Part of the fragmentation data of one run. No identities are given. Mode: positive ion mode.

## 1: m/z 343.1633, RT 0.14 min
over 50%: [163.074]
15 to 50%: [164.076]
up to 15%: [90.973, 105.029, 162.978, 219.985, 260.891, 273.042, 306.163, 341.282]

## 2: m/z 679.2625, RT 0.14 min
over 50%: [365.136]
15 to 50%: [337.104, 366.142]
up to 15%: [338.110, 356.231, 368.989, 431.924, 511.172, 513.485, 581.850]

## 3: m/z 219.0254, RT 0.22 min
over 50%: [219.026]
15 to 50%: [82.939, 90.970]
up to 15%: [149.996, 150.011, 161.020, 168.004, 173.020, 183.009, 186.039]

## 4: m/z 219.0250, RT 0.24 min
over 50%: [219.025]
up to 15%: [83.009, 149.011, 150.006, 161.041, 172.979, 180.016, 200.037, 203.043, 209.052]

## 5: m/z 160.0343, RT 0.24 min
over 50%: [116.044, 160.034]
up to 15%: [90.972, 117.041, 128.018, 137.021, 141.956, 144.069, 148.035, 158.035]

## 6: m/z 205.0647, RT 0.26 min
over 50%: [205.065]
15 to 50%: [203.051]
up to 15%: [134.025, 140.061, 145.045, 158.083, 159.070, 160.986, 176.009, 186.073]

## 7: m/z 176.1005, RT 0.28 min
over 50%: [159.074]
15 to 50%: [176.102]
up to 15%: [112.023, 113.068, 114.048, 115.081, 116.067, 158.083]

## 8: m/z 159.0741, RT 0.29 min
over 50%: [159.074]
15 to 50%: [113.064, 115.082]
up to 15%: [81.064, 113.960, 124.076, 131.013, 141.054, 145.025, 149.024]

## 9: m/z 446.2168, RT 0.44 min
over 50%: [132.099]
up to 15%: [86.090, 133.103, 149.057, 167.061, 197.014, 225.069, 250.075, 338.109, 429.116]

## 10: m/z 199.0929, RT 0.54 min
over 50%: [199.094]
up to 15%: [126.958, 132.028, 138.043, 139.039, 153.041, 157.015, 169.002, 180.066, 191.021]

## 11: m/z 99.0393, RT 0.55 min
over 50%: [99.039]
15 to 50%: [81.029]
up to 15%: [77.993, 86.002, 86.996]

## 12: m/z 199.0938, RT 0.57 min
over 50%: [199.094]
up to 15%: [121.032, 127.031, 151.036, 152.040, 153.052, 155.005, 159.033, 167.047, 182.124]

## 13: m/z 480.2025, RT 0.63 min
over 50%: [166.083]
15 to 50%: [120.077]
up to 15%: [121.095, 149.057, 167.082, 280.008, 337.107, 338.113, 366.143, 475.032]

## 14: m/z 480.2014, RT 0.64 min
over 50%: [166.084]
15 to 50%: [120.077]
up to 15%: [149.056, 167.089, 174.113, 198.114, 235.080, 337.104, 338.104, 370.961]

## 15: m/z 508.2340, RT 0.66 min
over 50%: [166.084, 337.106]
15 to 50%: [120.081]
up to 15%: [149.057, 163.071, 167.085, 241.042, 263.048, 293.083, 365.132]

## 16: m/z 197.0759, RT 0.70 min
over 50%: [197.076]
up to 15%: [89.055, 105.031, 127.034, 136.937, 138.041, 145.013, 154.966, 191.024]

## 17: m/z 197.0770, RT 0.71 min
over 50%: [197.073]
up to 15%: [125.059, 135.042, 136.927, 144.939, 154.938, 164.018, 167.020, 172.951, 193.990]

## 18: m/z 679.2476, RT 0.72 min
over 50%: [337.101, 365.134]
15 to 50%: [338.107, 366.138]
up to 15%: [291.935, 368.135, 432.074, 455.470, 456.970, 551.109]

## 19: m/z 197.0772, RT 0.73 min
over 50%: [197.077]
up to 15%: [81.063, 105.028, 136.924, 151.034, 153.089, 173.972, 176.003, 181.011, 181.986]

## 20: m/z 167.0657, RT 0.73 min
over 50%: [120.077, 167.068]
15 to 50%: [84.955]
up to 15%: [81.055, 107.043, 121.079, 127.039, 141.052, 143.991, 144.059]

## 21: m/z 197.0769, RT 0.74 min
over 50%: [197.078]
up to 15%: [105.028, 133.027, 145.054, 157.998, 165.050, 167.062, 172.952, 187.242, 193.980]

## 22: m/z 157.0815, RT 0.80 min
over 50%: [157.082]
up to 15%: [87.076, 95.078, 97.055, 99.040, 110.997, 115.072, 116.010, 128.948, 140.073]

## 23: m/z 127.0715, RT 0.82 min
over 50%: [127.072]
15 to 50%: [83.044]
up to 15%: [81.027, 81.064, 85.021, 98.982, 99.037, 99.075, 109.061, 118.996]

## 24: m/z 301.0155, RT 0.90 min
over 50%: [221.058]
15 to 50%: [186.089, 223.055]
up to 15%: [167.064, 178.099, 185.081, 189.112, 222.059, 257.050, 301.012]

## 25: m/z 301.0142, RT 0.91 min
over 50%: [221.057]
15 to 50%: [186.086, 222.059, 223.054, 301.016]
up to 15%: [137.021, 157.079, 185.081, 204.029, 251.063]

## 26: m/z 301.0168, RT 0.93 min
over 50%: [221.060]
15 to 50%: [186.089, 223.057]
up to 15%: [105.028, 139.038, 163.071, 185.083, 187.019, 222.060, 299.119]

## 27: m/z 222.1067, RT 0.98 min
over 50%: [176.104]
15 to 50%: [134.003, 159.081, 175.049, 177.111, 185.083, 186.087, 187.095]
up to 15%: [89.054, 205.095]

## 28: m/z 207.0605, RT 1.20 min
over 50%: [207.061]
up to 15%: [131.029, 134.086, 146.052, 171.091, 178.047, 179.050, 187.032, 187.108, 200.094]

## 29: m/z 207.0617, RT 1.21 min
over 50%: [207.062]
up to 15%: [110.069, 162.092, 165.088, 178.048, 189.003, 193.025, 195.054, 199.009]

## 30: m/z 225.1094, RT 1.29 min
over 50%: [225.107]
15 to 50%: [206.081]
up to 15%: [129.959, 149.097, 153.055, 160.976, 179.056, 183.140, 196.068, 207.095]

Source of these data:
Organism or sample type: Homo sapiens
Instrument: maXis
Clinical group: healthy
Material: skin
Project: DrugMetabolism
Accession: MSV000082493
